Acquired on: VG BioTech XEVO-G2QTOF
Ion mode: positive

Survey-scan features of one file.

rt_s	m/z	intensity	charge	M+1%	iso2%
415	991.564	6.7e2	-	-	-
415	741.390	4.7e2	-	-	-
415	939.511	1.2e3	-	-	-
415	472.265	6.6e2	-	-	-
415	397.218	6.4e2	-	-	-
415	978.534	4.9e2	-	-	-
415	1476.794	4.9e2	-	-	-
415	756.859	4.6e2	-	-	-
415	1014.493	9.0e2	-	-	-
415	530.312	6.8e2	-	-	-
415	527.228	5.6e2	-	-	-
415	509.255	5.3e2	-	-	-
415	999.983	5.3e2	-	-	-
415	518.311	5.3e2	-	-	-
415	760.360	8.9e2	1	30	-
415	281.152	8.5e2	-	-	-
415	1245.645	6.3e2	-	-	-
415	977.571	5.7e2	-	-	-
415	506.750	5.0e2	-	-	-
415	1000.507	4.3e2	-	-	-
415	1004.001	5.6e2	-	-	-
415	1498.744	4.9e2	1	44	-
415	507.242	4.5e2	-	-	-
415	1004.484	4.4e2	-	-	-
415	274.619	7.8e2	-	-	-
415	516.726	5.7e2	2	50	-
415	304.620	5.3e2	-	-	-
415	992.505	8.8e2	-	-	-
415	469.204	5.0e2	-	-	-
415	284.603	1.2e3	1	23	-
415	282.606	1.0e3	-	-	-
415	514.228	6.6e2	-	-	-
415	990.535	4.8e2	-	-	-
415	986.008	4.0e2	-	-	-
416	1003.006	1.0e3	-	-	-
416	497.217	9.2e2	1	50	18
416	760.347	7.2e2	-	-	-
416	305.116	6.5e2	-	-	-
416	266.629	6.1e2	-	-	-
416	505.304	8.5e2	1	24	-
